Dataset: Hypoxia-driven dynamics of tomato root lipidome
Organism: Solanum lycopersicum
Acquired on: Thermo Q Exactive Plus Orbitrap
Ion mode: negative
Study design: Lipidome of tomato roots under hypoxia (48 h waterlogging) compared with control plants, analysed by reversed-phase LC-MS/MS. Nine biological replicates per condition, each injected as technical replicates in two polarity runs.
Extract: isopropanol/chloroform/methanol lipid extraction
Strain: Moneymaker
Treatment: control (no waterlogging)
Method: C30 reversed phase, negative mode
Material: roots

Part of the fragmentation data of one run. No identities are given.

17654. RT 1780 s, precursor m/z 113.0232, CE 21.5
# ProductMz	intensity [%]
68.9943	100.0

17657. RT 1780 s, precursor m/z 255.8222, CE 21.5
# ProductMz	intensity [%]
61.0845	2.3
89.0624	2.8
112.9842	27.1
114.9011	2.4
161.8886	45.1
211.1300	2.6
219.8451	100.0
243.9298	4.2
255.8231	15.8

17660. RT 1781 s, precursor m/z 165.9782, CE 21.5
# ProductMz	intensity [%]
57.9745	0.7
134.0057	1.2
165.9781	100.0

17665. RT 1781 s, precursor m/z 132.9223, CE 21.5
# ProductMz	intensity [%]
100.9321	4.2
115.9194	100.0
116.9195	5.1
132.9221	17.4

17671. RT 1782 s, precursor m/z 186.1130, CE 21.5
# ProductMz	intensity [%]
69.0067	2.1
99.9244	3.2
100.9446	3.1
125.0959	57.5
128.8491	2.2
141.9039	2.3
142.8973	19.4
143.0704	3.3
158.8923	31.0
186.1128	100.0

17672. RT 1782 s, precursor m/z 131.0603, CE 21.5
# ProductMz	intensity [%]
50.0618	2.6
51.0727	2.6
69.9037	2.3
85.0641	6.2
87.0438	16.3
113.9250	8.0
131.0604	100.0

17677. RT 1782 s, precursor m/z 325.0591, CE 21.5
# ProductMz	intensity [%]
161.0168	1.1
162.0247	30.5
163.0326	15.6
325.0589	100.0

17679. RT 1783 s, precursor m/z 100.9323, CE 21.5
# ProductMz	intensity [%]
57.0330	2.4
74.9080	2.3
77.0614	1.9
100.9322	100.0

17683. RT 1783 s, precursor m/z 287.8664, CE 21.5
# ProductMz	intensity [%]
161.8885	11.3
255.8762	100.0
287.8666	2.1

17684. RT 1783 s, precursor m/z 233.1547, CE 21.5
# ProductMz	intensity [%]
83.0492	1.5
112.9842	9.7
116.9196	2.0
120.0805	0.9
137.0033	2.4
137.1742	0.9
138.9989	27.1
144.9514	1.0
145.9227	1.1
158.8933	1.4
159.8930	1.2
188.9418	7.2
200.8665	5.3
200.9395	4.8
201.8645	4.6
201.9401	4.9
202.9932	1.0
233.1526	100.0

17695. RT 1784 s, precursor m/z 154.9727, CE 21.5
# ProductMz	intensity [%]
58.9900	12.1
60.9856	27.2
68.9943	20.5
101.0371	2.1
112.9843	100.0
154.9729	2.1

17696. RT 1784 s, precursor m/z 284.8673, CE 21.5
# ProductMz	intensity [%]
112.9845	3.7
158.8894	11.5
252.8771	100.0
284.8680	4.1

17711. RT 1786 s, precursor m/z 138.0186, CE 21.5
# ProductMz	intensity [%]
87.9657	1.5
92.0754	1.5
94.0366	1.7
96.9584	2.0
108.0200	12.0
130.9988	1.7
138.0185	100.0

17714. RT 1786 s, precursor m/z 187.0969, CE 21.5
# ProductMz	intensity [%]
59.0124	4.2
65.8932	2.0
92.8571	1.9
99.9243	6.5
100.9324	2.5
115.9193	5.8
116.9273	3.8
125.0959	49.6
129.0539	2.9
141.1279	2.9
142.8970	24.5
143.0708	3.0
143.1071	2.7
143.8979	25.4
143.9503	2.3
158.8921	33.4
159.8929	39.8
169.0866	4.2
187.0970	100.0

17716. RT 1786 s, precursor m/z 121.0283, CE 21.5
# ProductMz	intensity [%]
52.6753	2.5
56.5981	2.6
69.7084	2.5
70.1349	23.5
83.6325	3.4
121.0283	100.0

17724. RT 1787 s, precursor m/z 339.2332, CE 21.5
# ProductMz	intensity [%]
163.1115	4.0
339.2331	100.0

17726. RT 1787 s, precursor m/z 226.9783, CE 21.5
# ProductMz	intensity [%]
68.9943	8.4
112.9843	100.0

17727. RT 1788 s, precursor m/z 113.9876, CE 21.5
# ProductMz	intensity [%]
57.0332	3.1
59.0486	4.6
68.9943	100.0
69.9976	79.8
97.9297	3.1
113.9875	17.8

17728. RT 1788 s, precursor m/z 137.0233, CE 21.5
# ProductMz	intensity [%]
93.0332	100.0
108.0202	16.9
137.0234	98.7

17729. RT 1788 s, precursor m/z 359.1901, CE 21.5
# ProductMz	intensity [%]
75.0141	19.8
112.9842	46.0
155.1518	21.0
162.8928	17.0
233.1654	100.0
286.1095	19.8
290.8870	19.5
295.1829	22.6

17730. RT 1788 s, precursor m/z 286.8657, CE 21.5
# ProductMz	intensity [%]
112.9841	7.8
160.8875	9.9
254.8755	100.0
255.8772	2.6

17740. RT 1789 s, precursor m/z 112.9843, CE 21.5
# ProductMz	intensity [%]
59.0488	2.2
68.9943	100.0
112.9843	9.5

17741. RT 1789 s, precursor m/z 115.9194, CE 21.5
# ProductMz	intensity [%]
68.9939	12.1
73.0279	0.8
97.9299	0.6
99.9244	14.5
115.9194	100.0

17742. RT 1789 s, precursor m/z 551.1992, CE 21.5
# ProductMz	intensity [%]
68.9943	9.7
112.9843	100.0

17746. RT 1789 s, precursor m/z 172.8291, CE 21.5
# ProductMz	intensity [%]
53.9481	1.0
57.9363	0.9
59.0122	2.9
76.9573	2.2
78.9532	4.5
100.9662	2.3
111.0801	16.5
112.9844	9.4
127.1117	1.3
129.8782	1.5
172.8299	100.0

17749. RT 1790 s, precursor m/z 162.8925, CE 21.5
# ProductMz	intensity [%]
59.0124	1.6
118.9911	6.4
119.0117	2.0
119.0493	5.1
162.8927	100.0

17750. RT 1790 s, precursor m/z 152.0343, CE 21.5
# ProductMz	intensity [%]
108.0444	3.5
112.9842	3.5
120.8954	5.0
122.0361	3.6
152.0343	100.0

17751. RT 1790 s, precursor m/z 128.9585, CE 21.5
# ProductMz	intensity [%]
61.9869	36.9
85.0280	100.0
104.9648	22.3

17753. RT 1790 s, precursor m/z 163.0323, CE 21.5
# ProductMz	intensity [%]
63.9950	3.5
117.0650	4.0
118.9912	12.0
119.0487	14.7
137.8185	4.0
163.0323	100.0

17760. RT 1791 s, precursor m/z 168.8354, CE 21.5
# ProductMz	intensity [%]
50.0463	0.8
71.0486	1.3
97.0647	1.2
100.9660	2.4
125.0594	3.0
125.0961	11.5
134.8640	2.9
134.8934	1.3
168.8353	100.0

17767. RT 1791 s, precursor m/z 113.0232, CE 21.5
# ProductMz	intensity [%]
68.9943	100.0

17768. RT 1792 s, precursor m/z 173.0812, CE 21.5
# ProductMz	intensity [%]
50.9346	3.1
59.0123	8.2
61.9868	3.6
76.9574	12.7
78.9531	11.2
80.0373	3.5
99.9247	5.1
100.9662	5.6
109.9044	3.5
111.0803	51.2
112.9842	26.2
127.1116	7.3
129.0907	4.4
129.8779	4.9
155.0709	3.5
173.0811	100.0

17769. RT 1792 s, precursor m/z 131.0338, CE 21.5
# ProductMz	intensity [%]
85.0643	30.9
87.0438	100.0
99.9244	23.2
113.9245	22.3
131.0336	44.0

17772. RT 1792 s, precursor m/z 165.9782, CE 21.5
# ProductMz	intensity [%]
57.9746	0.7
134.0061	1.0
165.9781	100.0

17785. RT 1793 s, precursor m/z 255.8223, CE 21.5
# ProductMz	intensity [%]
50.9995	2.3
68.9943	3.7
94.1038	2.4
112.9843	26.8
114.9522	2.2
161.8885	37.3
219.8451	100.0
255.8233	13.4

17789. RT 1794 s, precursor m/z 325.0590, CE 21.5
# ProductMz	intensity [%]
161.0165	0.8
162.0247	30.3
163.0325	16.4
325.0589	100.0

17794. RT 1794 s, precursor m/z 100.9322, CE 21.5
# ProductMz	intensity [%]
57.0331	3.3
100.9321	100.0

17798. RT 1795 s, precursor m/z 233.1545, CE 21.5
# ProductMz	intensity [%]
55.9275	0.9
75.9834	0.9
83.0486	0.9
100.9244	1.7
112.9844	10.0
116.9195	1.8
120.0807	1.1
137.0029	1.4
138.9988	22.8
144.9510	1.3
157.8846	0.9
158.8928	1.2
158.9305	1.2
159.8923	1.0
160.8908	1.2
188.9424	6.8
200.8657	4.3
200.9397	4.0
201.8643	3.5
201.9400	5.1
233.1553	100.0

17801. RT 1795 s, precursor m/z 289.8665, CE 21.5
# ProductMz	intensity [%]
70.5973	10.8
163.8888	12.0
257.8765	100.0

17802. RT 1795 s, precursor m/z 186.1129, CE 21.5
# ProductMz	intensity [%]
125.0959	55.2
142.8971	18.9
148.8635	3.0
158.8922	29.0
167.9675	2.5
186.1128	100.0

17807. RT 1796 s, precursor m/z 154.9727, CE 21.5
# ProductMz	intensity [%]
58.9900	11.0
60.9856	27.0
68.9943	20.2
101.0370	2.1
112.9843	100.0
154.9732	2.3

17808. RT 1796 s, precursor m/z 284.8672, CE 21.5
# ProductMz	intensity [%]
112.9842	2.5
158.8895	11.8
252.8771	100.0
284.8680	2.4

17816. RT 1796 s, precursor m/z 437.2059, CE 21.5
# ProductMz	intensity [%]
68.9942	8.8
74.8756	2.6
112.9842	100.0
156.9142	2.7
288.0644	2.6
301.1366	2.9
315.9674	2.8

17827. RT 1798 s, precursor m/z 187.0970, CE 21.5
# ProductMz	intensity [%]
59.0124	2.4
99.9241	6.8
115.9194	5.1
116.9273	3.6
125.0602	2.2
125.0959	50.9
126.0996	2.4
142.8972	16.8
143.0707	2.0
143.1068	2.9
143.8979	25.8
158.8917	24.0
159.8929	32.7
165.0735	1.8
182.8609	1.8
187.0969	100.0

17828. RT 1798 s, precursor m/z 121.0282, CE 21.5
# ProductMz	intensity [%]
61.9872	4.4
67.0805	3.3
94.0284	4.0
121.0282	100.0

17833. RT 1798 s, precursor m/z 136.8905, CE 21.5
# ProductMz	intensity [%]
93.0331	58.1
136.8906	100.0

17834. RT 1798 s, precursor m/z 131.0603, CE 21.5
# ProductMz	intensity [%]
61.9871	2.9
85.0644	8.1
87.0438	19.6
99.9240	3.4
110.8417	2.3
113.9253	7.2
131.0604	100.0

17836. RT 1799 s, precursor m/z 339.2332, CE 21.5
# ProductMz	intensity [%]
163.1116	3.8
339.2331	100.0

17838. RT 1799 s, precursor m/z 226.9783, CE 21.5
# ProductMz	intensity [%]
68.9943	8.1
112.9843	100.0

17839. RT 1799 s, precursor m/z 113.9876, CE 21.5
# ProductMz	intensity [%]
57.0331	3.3
59.0486	4.6
68.9943	100.0
69.9976	90.5
97.9297	3.0
108.0502	2.3
113.9877	18.9

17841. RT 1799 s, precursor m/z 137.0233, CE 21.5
# ProductMz	intensity [%]
52.9797	5.5
93.0332	100.0
108.0201	10.7
137.0233	83.1
